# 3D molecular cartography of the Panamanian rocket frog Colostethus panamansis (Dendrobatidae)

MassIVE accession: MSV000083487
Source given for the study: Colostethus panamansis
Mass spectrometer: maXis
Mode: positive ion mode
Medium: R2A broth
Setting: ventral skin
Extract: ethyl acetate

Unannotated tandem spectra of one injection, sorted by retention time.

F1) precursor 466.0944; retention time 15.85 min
ProductMz	Rel. Int.
98.022	0.12
112.050	0.15
136.074	0.12
152.055	0.32
159.086	0.12
171.087	0.09
178.070	0.34
190.071	0.28
208.084	0.30
209.086	0.09
236.072	0.26
245.076	0.08
254.088	1.00
254.164	0.09
255.088	0.11
270.185	0.09
273.154	0.11
279.117	0.08
283.036	0.08
286.174	0.10
301.148	0.08
351.682	0.08
356.187	0.08
366.190	0.10
370.674	0.10
421.911	0.09
437.885	0.10
463.251	0.09

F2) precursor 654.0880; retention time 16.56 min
ProductMz	Rel. Int.
112.053	0.08
136.063	1.00
137.059	0.10
152.052	0.17
153.058	0.08
176.991	0.12
179.049	0.07
184.103	0.07
217.123	0.08
227.080	0.07
243.131	0.09
278.025	0.09
287.888	0.07
302.160	0.07
307.033	0.10
313.069	0.07
330.148	0.08
344.102	0.07
348.075	0.09
365.184	0.08
405.089	0.07
421.065	0.07
428.046	0.12
441.031	0.08
454.956	0.07
455.220	0.07
622.037	0.26
623.036	0.11

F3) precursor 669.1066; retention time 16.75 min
ProductMz	Rel. Int.
112.051	0.12
135.028	0.08
152.055	0.94
153.058	0.15
186.170	0.08
239.102	0.07
287.933	0.09
292.119	0.06
308.100	0.06
309.025	0.08
314.850	0.06
362.025	0.06
383.006	0.06
405.875	0.06
420.073	0.08
420.811	0.05
435.086	0.05
454.172	0.06
462.510	0.08
498.148	0.05
540.012	0.07
562.201	0.06
603.710	0.06
622.033	1.00
623.042	0.23
635.256	0.06
652.077	0.06
667.198	0.05

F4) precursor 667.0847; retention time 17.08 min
ProductMz	Rel. Int.
97.024	0.07
112.048	0.18
113.052	0.07
142.927	0.06
152.056	0.55
195.006	0.06
208.065	0.06
286.139	0.05
306.055	0.06
312.942	0.06
330.066	0.06
341.047	0.05
362.893	0.05
420.076	0.11
422.910	0.05
426.786	0.05
439.904	0.06
450.527	0.09
477.995	0.12
486.942	0.09
540.016	0.14
558.077	0.08
622.026	1.00
623.031	0.19

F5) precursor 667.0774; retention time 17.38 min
ProductMz	Rel. Int.
112.051	0.13
140.065	0.07
143.036	0.07
152.061	0.13
192.046	0.05
210.038	0.06
226.081	0.04
252.998	0.04
271.105	0.05
276.931	0.05
302.049	0.05
314.971	0.05
315.075	0.06
359.883	0.04
376.898	0.04
388.807	0.05
413.976	0.08
434.984	0.04
452.118	0.05
477.986	0.06
622.030	1.00
623.020	0.10

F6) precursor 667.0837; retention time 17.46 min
ProductMz	Rel. Int.
152.057	0.15
176.996	0.07
185.962	0.05
226.086	0.05
232.092	0.05
352.985	0.04
380.057	0.04
387.848	0.04
409.484	0.08
420.075	0.08
471.813	0.06
501.961	0.04
540.007	0.14
622.027	1.00
623.032	0.12
624.029	0.07

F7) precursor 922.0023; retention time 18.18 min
ProductMz	Rel. Int.
133.033	0.04
169.086	0.05
235.035	0.06
273.939	0.04
362.985	0.05
365.094	0.04
415.086	0.04
470.915	0.04
482.842	0.05
493.957	0.04
499.993	0.05
535.841	0.04
548.859	0.04
562.683	0.04
570.001	0.04
677.976	0.04
789.996	0.11
814.722	0.05
830.925	0.05
922.009	1.00

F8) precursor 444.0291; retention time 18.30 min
ProductMz	Rel. Int.
117.939	0.04
135.028	0.08
136.044	0.03
147.945	0.02
152.055	1.00
153.040	0.12
153.061	0.12
154.041	0.02
155.084	0.03
161.962	0.02
163.004	0.03
164.029	0.02
164.055	0.03
176.989	0.02
187.985	0.02
202.077	0.03
207.925	0.03
209.056	0.03
215.963	0.02
228.971	0.02
243.935	0.02
246.983	0.02
248.964	0.02
261.968	0.03
272.069	0.02
301.996	0.02
351.128	0.03
357.099	0.03

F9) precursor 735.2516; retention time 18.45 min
ProductMz	Rel. Int.
157.092	0.10
168.114	0.10
209.091	0.08
229.156	0.11
233.140	0.08
253.160	0.08
344.122	0.14
355.088	0.13
357.189	0.07
373.139	0.11
375.128	0.08
400.129	0.08
407.090	0.07
408.048	0.10
420.988	0.10
460.126	0.10
466.997	0.08
475.164	0.08
478.191	0.10
487.917	0.08
489.104	0.07
498.697	0.09
560.698	0.08
596.237	0.09
613.203	0.11
622.028	1.00
623.016	0.08
711.290	0.10

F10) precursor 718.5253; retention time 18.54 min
ProductMz	Rel. Int.
117.076	0.09
121.103	0.09
135.114	0.09
146.065	0.09
149.130	0.12
203.067	0.08
228.019	0.08
244.127	0.08
250.092	0.12
258.829	0.09
273.151	0.08
280.116	0.09
286.160	0.08
308.292	0.18
315.190	0.08
323.164	0.08
325.132	0.08
348.978	0.09
381.115	0.08
486.773	0.09
575.505	0.23
576.513	0.15
577.517	1.00
578.525	0.50
579.521	0.22
622.042	0.11
689.193	0.08
716.322	0.09

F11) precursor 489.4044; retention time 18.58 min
ProductMz	Rel. Int.
98.035	0.05
102.054	0.05
112.074	0.05
142.940	0.05
149.062	0.07
159.042	0.07
177.032	0.05
178.050	0.04
183.078	0.06
184.060	0.05
185.054	0.06
188.011	0.05
197.129	0.04
211.113	0.05
212.058	0.05
218.075	0.05
226.159	0.06
229.843	0.05
229.996	0.05
232.084	0.05
234.046	0.08
243.007	0.05
249.128	0.05
312.116	0.04
330.029	0.05
444.353	1.00
445.357	0.36
446.349	0.29

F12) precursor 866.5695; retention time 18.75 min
ProductMz	Rel. Int.
131.035	0.10
139.150	0.07
152.056	0.09
166.167	0.07
189.092	0.07
220.034	0.24
239.233	0.12
304.074	0.13
376.083	0.09
382.068	0.08
394.128	0.07
410.170	0.07
424.126	0.08
436.179	0.07
563.497	1.00
563.600	0.08
564.498	0.38
565.481	0.08
565.519	0.13
622.020	0.09
622.106	0.07
697.774	0.08
734.219	0.07
751.120	0.06
782.522	0.07
786.414	0.07
813.774	0.07
856.102	0.08

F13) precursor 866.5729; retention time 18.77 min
ProductMz	Rel. Int.
109.054	0.07
169.058	0.06
183.105	0.06
188.090	0.07
214.039	0.06
220.038	0.17
239.233	0.08
242.284	0.07
250.050	0.07
253.099	0.06
256.035	0.05
268.060	0.08
286.072	0.09
313.271	0.09
323.178	0.06
328.160	0.06
352.317	0.05
439.151	0.05
439.181	0.08
481.989	0.06
490.159	0.06
511.166	0.05
517.322	0.05
563.502	1.00
564.508	0.41
565.500	0.13
577.528	0.06
578.725	0.07

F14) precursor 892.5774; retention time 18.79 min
ProductMz	Rel. Int.
110.095	0.07
130.045	0.06
164.916	0.06
188.091	0.11
206.099	0.09
220.039	0.07
227.086	0.06
250.040	0.07
270.182	0.07
273.060	0.06
276.086	0.06
286.070	0.06
321.101	0.06
376.080	0.06
396.100	0.06
429.145	0.07
465.086	0.08
519.336	0.07
522.155	0.07
564.175	0.06
588.046	0.06
589.515	1.00
590.522	0.48
591.508	0.07
615.329	0.06
676.247	0.06
677.437	0.07
809.547	0.06

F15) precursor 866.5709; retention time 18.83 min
ProductMz	Rel. Int.
95.092	0.06
154.067	0.05
188.093	0.07
220.034	0.08
229.046	0.06
239.238	0.09
261.134	0.06
277.141	0.07
286.065	0.13
304.082	0.06
313.269	0.08
365.109	0.05
417.213	0.05
435.025	0.06
435.126	0.06
470.120	0.05
492.146	0.06
493.131	0.06
493.237	0.07
563.501	1.00
564.507	0.48
565.483	0.14
577.511	0.07
622.035	0.07
766.543	0.05
782.509	0.05
783.542	0.06
850.607	0.05

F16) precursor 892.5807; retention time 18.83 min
ProductMz	Rel. Int.
138.142	0.05
194.049	0.05
195.066	0.05
209.113	0.11
220.038	0.05
227.105	0.05
228.085	0.05
250.050	0.05
265.000	0.04
266.262	0.06
304.075	0.05
313.283	0.07
325.153	0.07
326.056	0.06
328.296	0.06
341.148	0.04
369.122	0.05
477.165	0.04
478.110	0.04
505.102	0.06
589.260	0.05
589.517	1.00
590.526	0.53
591.513	0.05
592.505	0.06
603.553	0.05
735.385	0.05
808.541	0.06

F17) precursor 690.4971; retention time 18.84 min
ProductMz	Rel. Int.
109.101	0.06
111.114	0.06
121.100	0.08
123.116	0.05
135.113	0.10
149.128	0.03
164.925	0.04
177.159	0.04
197.129	0.04
219.209	0.08
237.223	0.04
238.229	0.04
239.241	0.07
240.238	0.05
280.266	0.14
282.279	0.07
311.257	0.03
313.274	0.11
333.842	0.04
400.203	0.03
415.200	0.03
450.046	0.03
454.292	0.04
498.270	0.04
549.488	1.00
550.493	0.35
551.499	0.47
552.508	0.16

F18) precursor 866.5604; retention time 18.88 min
ProductMz	Rel. Int.
95.085	0.04
126.098	0.03
171.121	0.03
188.092	0.10
189.095	0.03
211.987	0.03
220.043	0.11
233.228	0.05
250.044	0.04
286.075	0.04
299.284	0.03
344.117	0.03
396.142	0.03
410.129	0.03
441.031	0.03
454.204	0.03
469.138	0.03
480.927	0.03
511.204	0.03
563.505	1.00
564.514	0.20
565.509	0.18
566.491	0.07
577.549	0.04
578.523	0.04
631.871	0.03
783.538	0.03
847.396	0.03

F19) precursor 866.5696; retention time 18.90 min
ProductMz	Rel. Int.
95.086	0.03
121.102	0.08
122.059	0.03
142.938	0.04
164.008	0.05
188.092	0.06
206.106	0.03
209.116	0.04
220.036	0.10
222.096	0.03
239.241	0.08
268.057	0.04
284.094	0.03
304.081	0.09
339.169	0.03
359.129	0.03
393.100	0.04
401.254	0.04
453.249	0.04
492.116	0.05
563.500	1.00
564.508	0.34
565.503	0.12
566.494	0.03
577.520	0.04
721.308	0.04
741.369	0.03
782.529	0.05

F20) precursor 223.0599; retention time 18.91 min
ProductMz	Rel. Int.
109.077	0.37
114.039	0.36
136.078	0.41
136.114	0.39
150.021	0.46
165.026	0.42
168.067	0.52
178.095	0.41
179.105	0.53
190.999	1.00
196.974	0.32
207.013	0.40
208.025	0.34
209.007	0.66
210.006	0.35

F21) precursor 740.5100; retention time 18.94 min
ProductMz	Rel. Int.
111.119	0.06
115.038	0.05
120.963	0.12
122.972	0.05
145.100	0.05
146.977	0.06
164.009	0.05
194.089	0.06
209.116	0.10
231.039	0.07
265.255	0.16
279.128	0.05
314.907	0.06
335.114	0.06
358.100	0.05
363.030	0.06
364.702	0.06
367.098	0.06
470.135	0.05
531.301	0.05
575.499	0.10
577.512	0.08
597.500	0.09
599.502	0.16
603.531	1.00
662.211	0.05
697.476	0.12
699.502	0.05

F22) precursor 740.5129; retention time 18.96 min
ProductMz	Rel. Int.
120.965	0.10
141.052	0.05
146.000	0.07
149.130	0.05
152.059	0.05
163.971	0.05
164.007	0.32
182.083	0.05
209.119	0.06
238.086	0.06
265.250	0.14
291.232	0.05
339.289	0.05
387.041	0.06
411.109	0.06
441.238	0.05
460.293	0.05
499.232	0.05
577.523	0.20
578.521	0.07
597.490	0.06
599.504	0.29
600.504	0.10
602.481	0.06
603.537	1.00
604.540	0.06
697.479	0.12
738.471	0.06

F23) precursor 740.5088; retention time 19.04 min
ProductMz	Rel. Int.
109.102	0.10
120.968	0.05
137.122	0.04
164.006	0.40
171.062	0.04
227.098	0.06
265.253	0.13
281.139	0.05
308.296	0.06
321.275	0.05
339.295	0.05
355.135	0.08
365.063	0.04
409.097	0.04
426.197	0.04
575.495	0.05
577.530	0.25
578.518	0.09
597.478	0.08
599.501	0.23
601.477	0.18
603.532	1.00
604.542	0.09
695.462	0.04
697.457	0.06
698.486	0.09
738.494	0.08
740.519	0.23

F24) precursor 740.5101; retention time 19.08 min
ProductMz	Rel. Int.
95.089	0.05
111.084	0.10
120.966	0.33
131.042	0.05
135.122	0.05
164.007	0.39
182.018	0.08
185.072	0.05
237.127	0.06
265.252	0.14
277.213	0.05
339.284	0.08
355.138	0.05
356.140	0.05
362.163	0.05
397.259	0.05
575.494	0.07
577.519	0.23
578.524	0.09
597.494	0.06
599.499	0.26
600.498	0.16
601.491	0.06
603.434	0.05
603.535	1.00
697.483	0.18
738.504	0.13
740.506	0.27

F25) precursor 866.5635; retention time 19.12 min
ProductMz	Rel. Int.
99.116	0.03
109.103	0.02
114.100	0.02
152.064	0.03
188.094	0.11
190.992	0.03
209.116	0.03
220.039	0.04
233.225	0.03
239.242	0.06
268.056	0.04
271.167	0.03
304.081	0.04
313.286	0.03
489.101	0.03
511.156	0.02
519.236	0.02
549.481	0.03
563.501	1.00
564.504	0.39
565.499	0.11
566.474	0.03
566.509	0.03
575.501	0.03
782.532	0.05
783.545	0.04
830.593	0.04
866.560	0.04

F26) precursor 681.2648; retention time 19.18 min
ProductMz	Rel. Int.
131.071	0.29
145.063	0.28
173.091	0.36
174.081	0.28
190.992	0.42
247.087	0.30
263.135	0.31
293.171	0.35
327.337	0.34
335.217	0.28
336.227	0.33
337.177	0.32
353.182	0.28
361.933	0.32
365.257	0.30
367.203	0.39
383.214	0.38
436.221	0.27
464.204	0.31
535.192	0.28
537.484	0.73
538.477	0.53
591.285	1.00
592.271	0.28
607.403	0.30
635.905	0.28
636.276	0.60
679.467	0.34

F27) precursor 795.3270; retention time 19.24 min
ProductMz	Rel. Int.
103.119	0.30
127.112	0.33
133.099	0.30
173.089	0.35
174.032	0.31
174.081	0.40
187.104	0.34
269.138	1.00
287.141	0.91
332.166	0.34
356.125	0.31
385.185	0.37
402.204	0.34
413.281	0.30
417.123	0.31
459.259	0.30
511.201	0.32
523.157	0.32
541.744	0.49
572.912	0.36
631.856	0.74
703.325	0.33
705.342	0.68
749.345	0.72
751.064	0.34
791.306	0.34
793.327	0.32
793.514	0.44

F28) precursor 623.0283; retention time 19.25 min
ProductMz	Rel. Int.
247.929	0.04
269.935	0.04
287.948	0.05
289.939	0.10
290.924	0.05
291.937	0.05
311.946	0.05
331.952	0.14
333.947	0.04
351.960	0.10
353.953	0.04
373.965	0.05
391.973	0.04
393.972	0.22
395.967	0.04
413.976	0.14
415.971	0.16
455.985	0.19
457.984	0.08
475.991	0.22
477.987	0.39
478.990	0.04
540.006	0.87
541.008	0.13
558.017	0.28
559.022	0.04
623.031	1.00

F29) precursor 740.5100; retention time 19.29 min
ProductMz	Rel. Int.
97.098	0.05
109.104	0.07
120.081	0.05
120.963	0.21
135.120	0.08
164.008	0.79
179.105	0.07
182.020	0.08
247.243	0.05
265.250	0.09
308.294	0.16
339.283	0.07
441.241	0.09
575.508	0.14
577.520	0.32
578.525	0.24
597.468	0.13
599.497	0.28
600.518	0.11
601.495	0.07
603.538	1.00
604.551	0.06
618.507	0.05
695.455	0.06
697.467	0.21
698.460	0.07
738.506	0.10
740.519	0.23

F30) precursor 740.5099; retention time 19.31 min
ProductMz	Rel. Int.
120.966	0.16
123.110	0.05
138.976	0.05
164.007	0.89
247.241	0.05
255.234	0.05
265.250	0.08
291.224	0.07
308.291	0.06
339.285	0.10
413.203	0.08
575.506	0.08
576.503	0.08
577.523	0.36
578.540	0.15
597.483	0.13
599.503	0.33
600.495	0.17
601.486	0.14
603.112	0.05
603.536	1.00
604.538	0.05
695.466	0.08
696.471	0.05
697.479	0.23
698.480	0.06
738.504	0.09
740.520	0.38

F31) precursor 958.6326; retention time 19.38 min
ProductMz	Rel. Int.
97.027	0.40
121.023	0.36
145.047	0.36
147.039	0.35
149.096	0.36
164.006	0.78
274.987	0.37
299.257	0.82
300.262	1.00
347.090	0.41
369.332	0.96
370.344	0.80
371.014	0.33
371.173	0.44
371.348	0.72
409.078	0.34
501.061	0.32
536.178	0.36
554.156	0.32
577.498	0.36
578.523	0.40
594.574	0.36
595.560	0.55
629.920	0.40
645.355	0.76
701.223	0.36
715.423	0.33
955.393	0.41

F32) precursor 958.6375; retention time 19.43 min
ProductMz	Rel. Int.
164.007	0.07
187.105	0.04
195.062	0.04
197.078	0.04
299.258	0.16
300.262	0.12
307.096	0.04
369.336	0.08
370.338	0.11
371.145	0.04
527.366	0.04
554.992	0.05
594.536	0.05
595.545	0.07
596.557	0.04
600.382	0.04
609.835	0.04
645.340	0.15
646.334	0.07
715.414	0.10
734.503	0.04
762.513	0.06
955.411	0.04
955.576	0.04
956.441	0.05
956.550	0.05
956.601	0.04
958.644	1.00

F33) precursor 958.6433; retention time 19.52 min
ProductMz	Rel. Int.
128.152	0.04
156.110	0.04
164.008	0.05
228.945	0.03
268.178	0.03
285.078	0.03
295.043	0.03
299.260	0.08
300.259	0.10
301.264	0.05
310.329	0.03
369.338	0.11
370.344	0.07
371.353	0.06
487.303	0.03
554.017	0.08
594.545	0.03
595.559	0.04
645.347	0.15
646.352	0.06
715.425	0.05
740.516	0.04
741.524	0.03
788.564	0.03
889.286	0.04
955.937	0.03
956.328	0.03
958.651	1.00

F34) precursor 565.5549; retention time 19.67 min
ProductMz	Rel. Int.
118.085	0.05
125.086	0.05
126.071	0.05
166.095	0.05
169.092	0.05
190.984	0.07
193.015	0.05
212.971	0.17
230.991	0.06
281.291	0.13
282.280	0.95
283.278	0.16
296.939	0.05
299.301	0.17
301.109	0.05
309.330	0.13
310.311	1.00
311.316	0.23
321.162	0.05
327.335	0.14
341.047	0.06
369.097	0.07
371.160	0.07
426.207	0.05
432.121	0.06
478.202	0.05
507.331	0.05
563.457	0.12

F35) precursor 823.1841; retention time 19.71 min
ProductMz	Rel. Int.
107.029	0.06
131.067	0.05
137.091	0.05
141.046	0.06
147.099	0.15
165.051	0.05
190.994	0.08
222.129	0.05
231.108	0.06
275.125	0.07
283.153	0.05
302.122	0.05
306.163	0.06
319.228	0.10
392.105	0.05
401.217	0.05
457.260	0.06
475.310	0.06
536.205	0.06
549.477	0.05
554.007	1.00
555.017	0.08
584.457	0.05
675.248	0.06
767.457	0.07
806.174	0.05
819.411	0.09
819.554	0.06

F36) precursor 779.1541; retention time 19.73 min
ProductMz	Rel. Int.
132.064	0.11
135.067	0.08
164.013	0.07
197.092	0.09
205.182	0.06
212.968	0.10
215.084	0.10
223.066	0.08
290.104	0.07
295.143	0.07
308.123	0.06
353.109	0.07
356.069	0.07
361.281	0.08
391.238	0.08
447.292	0.07
485.326	0.09
507.267	0.07
539.355	0.08
554.010	1.00
555.024	0.08
555.997	0.10
592.570	0.06
607.446	0.06
663.478	0.07
686.107	0.08
762.151	0.06
776.412	0.08

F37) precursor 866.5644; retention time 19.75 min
ProductMz	Rel. Int.
95.086	0.03
121.101	0.03
149.132	0.03
154.028	0.04
161.125	0.02
168.064	0.02
177.048	0.02
188.088	0.08
191.184	0.02
212.976	0.02
220.035	0.05
233.228	0.03
268.051	0.03
286.067	0.09
287.072	0.03
304.089	0.05
402.963	0.04
553.995	0.07
556.007	0.02
562.496	0.02
563.504	1.00
564.506	0.36
565.508	0.13
565.596	0.02
566.478	0.04
782.538	0.05
812.529	0.02
866.564	0.03

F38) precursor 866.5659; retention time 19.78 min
ProductMz	Rel. Int.
122.058	0.02
175.133	0.02
183.085	0.02
188.096	0.04
206.095	0.03
220.037	0.08
220.099	0.02
223.095	0.02
241.226	0.02
250.044	0.03
268.052	0.02
286.070	0.04
304.073	0.05
307.253	0.02
345.005	0.02
385.208	0.02
552.588	0.02
554.015	0.05
561.492	0.03
563.504	1.00
563.589	0.03
564.504	0.35
565.501	0.11
782.537	0.04
783.532	0.04
830.557	0.03

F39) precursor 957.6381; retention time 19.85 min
ProductMz	Rel. Int.
138.062	0.01
145.048	0.03
169.004	0.01
281.250	0.01
295.149	0.01
299.259	0.26
300.259	0.15
301.268	0.05
358.995	0.01
369.337	0.24
370.342	0.19
371.345	0.05
380.974	0.02
405.233	0.01
553.064	0.01
554.002	0.03
570.288	0.01
593.555	0.09
594.557	0.14
595.556	0.05
614.198	0.01
615.589	0.01
645.342	0.06
646.355	0.03
715.430	0.02
788.501	0.02
795.617	0.01
957.647	1.00

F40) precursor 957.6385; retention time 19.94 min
ProductMz	Rel. Int.
97.015	0.02
97.029	0.02
98.102	0.01
127.040	0.03
212.972	0.02
292.012	0.02
299.258	0.14
300.259	0.13
369.335	0.12
370.340	0.09
370.380	0.01
371.343	0.02
372.342	0.02
402.963	0.02
457.341	0.01
507.170	0.02
593.120	0.01
593.554	0.09
594.559	0.06
595.577	0.03
645.339	0.06
645.391	0.01
646.343	0.03
646.386	0.02
715.431	0.02
788.522	0.03
845.755	0.03
957.650	1.00

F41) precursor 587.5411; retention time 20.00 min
ProductMz	Rel. Int.
125.083	0.07
136.060	0.09
153.125	0.06
190.991	0.27
195.990	0.07
210.050	0.19
212.979	0.17
217.008	0.05
233.145	0.07
240.122	0.05
245.089	0.06
285.105	0.07
296.016	0.06
325.119	0.06
344.229	0.07
358.260	0.05
373.976	0.07
380.982	0.11
395.020	0.06
441.205	0.09
463.112	0.05
477.012	0.06
506.215	0.06
543.137	0.06
584.280	0.10
584.410	0.07
585.287	0.08
587.546	1.00

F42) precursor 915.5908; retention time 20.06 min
ProductMz	Rel. Int.
164.010	0.27
190.987	0.40
192.094	0.26
212.974	0.95
228.084	0.22
237.108	0.23
275.135	0.26
290.036	0.47
299.259	0.32
300.260	0.42
311.136	0.32
313.137	0.22
326.068	0.60
380.978	0.26
402.955	1.00
403.967	0.22
507.138	0.23
552.506	0.50
553.509	0.29
556.039	0.26
592.938	0.43
645.329	0.43
645.371	0.29
646.348	0.27
673.365	0.76
674.383	0.27
679.475	0.22
766.392	0.24

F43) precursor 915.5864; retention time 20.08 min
ProductMz	Rel. Int.
97.100	0.25
111.122	0.26
183.094	0.23
190.995	0.75
205.007	0.20
208.202	0.25
212.973	0.23
299.256	0.54
301.262	0.24
326.061	0.65
327.293	0.43
328.287	0.74
335.192	0.21
356.282	0.21
402.959	1.00
405.126	0.30
418.926	0.24
439.175	0.21
448.170	0.21
551.500	0.22
552.401	0.21
552.508	0.78
592.946	0.37
608.920	0.27
611.523	0.22
645.337	0.51
646.345	0.34
673.377	0.52

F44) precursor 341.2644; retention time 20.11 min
ProductMz	Rel. Int.
112.959	0.11
123.083	0.06
124.083	0.07
129.053	0.06
148.079	0.06
151.050	0.06
177.046	0.07
186.084	0.05
190.989	0.10
196.098	0.08
199.137	0.06
212.971	0.23
213.976	0.09
214.129	0.05
221.107	0.06
234.189	0.09
235.090	0.08
238.131	0.07
270.193	0.06
278.141	0.06
284.293	0.06
298.191	0.07
312.187	0.06
321.232	0.06
341.269	1.00

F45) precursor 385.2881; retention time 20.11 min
ProductMz	Rel. Int.
135.109	0.04
141.968	0.03
156.011	0.04
168.991	0.03
190.990	0.04
212.976	0.14
217.094	0.03
230.983	0.03
254.147	0.03
287.146	0.04
292.163	0.04
296.177	0.03
299.233	0.03
311.065	0.03
316.188	0.05
324.232	0.04
336.193	0.03
338.236	0.03
355.225	0.03
383.163	0.06
383.274	0.19
385.291	1.00

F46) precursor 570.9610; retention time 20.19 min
ProductMz	Rel. Int.
95.081	0.07
145.985	0.06
155.105	0.05
162.050	0.08
190.999	0.06
197.071	0.05
212.976	1.00
213.973	0.10
221.134	0.06
233.028	0.06
243.033	0.06
270.932	0.10
276.944	0.05
280.962	0.05
281.965	0.05
299.264	0.09
300.969	0.05
302.989	0.08
312.322	0.06
317.159	0.05
320.987	0.07
332.994	0.12
364.287	0.06
402.960	0.88
403.957	0.12
507.277	0.07
527.235	0.07
568.572	0.06

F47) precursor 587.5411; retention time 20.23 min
ProductMz	Rel. Int.
173.081	0.33
212.973	0.41
212.985	0.53
253.094	0.25
256.192	0.27
256.955	0.26
259.992	0.26
270.937	0.41
276.046	0.26
284.009	0.27
284.955	0.29
302.975	0.26
317.011	0.34
320.141	0.28
326.997	0.24
327.043	0.24
337.102	0.27
380.966	0.38
384.085	0.29
400.202	0.24
402.962	1.00
409.003	0.24
420.238	0.27
452.958	0.30
472.297	0.31
545.367	0.26
553.857	0.25
585.541	0.31

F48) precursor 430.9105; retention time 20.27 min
ProductMz	Rel. Int.
120.910	0.05
129.054	0.06
158.962	1.00
159.966	0.11
168.987	0.05
171.008	0.04
176.010	0.05
177.975	0.05
184.035	0.05
192.995	0.06
201.022	0.04
205.004	0.04
212.969	0.13
226.953	0.55
227.987	0.04
239.073	0.04
242.145	0.04
246.006	0.04
283.162	0.08
363.008	0.05
386.215	0.04
387.190	0.05
388.197	0.05
405.055	0.05
428.309	0.09
429.280	0.09
429.319	0.13

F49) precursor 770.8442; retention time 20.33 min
ProductMz	Rel. Int.
158.964	0.26
212.971	0.02
226.951	1.00
227.962	0.04
242.921	0.02
294.941	0.10
362.925	0.37
364.926	0.03
377.264	0.03
430.916	0.18
430.977	0.02
432.906	0.03
498.895	0.02
566.897	0.03
567.232	0.02
592.951	0.03

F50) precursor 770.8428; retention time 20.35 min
ProductMz	Rel. Int.
158.964	0.22
212.970	0.02
226.951	1.00
227.954	0.03
280.964	0.03
294.940	0.08
362.924	0.23
363.932	0.02
377.245	0.02
416.945	0.02
430.914	0.15
634.868	0.02

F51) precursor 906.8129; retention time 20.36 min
ProductMz	Rel. Int.
158.972	0.08
174.940	0.08
212.998	0.06
226.951	1.00
228.958	0.05
242.925	0.12
294.941	0.07
299.280	0.06
348.948	0.09
362.931	0.84
364.923	0.09
402.963	0.06
409.161	0.12
416.937	0.08
430.916	0.97
431.906	0.12
498.898	0.45
500.900	0.09
551.506	0.13
564.955	0.06
566.895	0.40
620.903	0.06
634.884	0.26
636.875	0.11
702.868	0.35
762.505	0.11
770.850	0.07
904.603	0.07
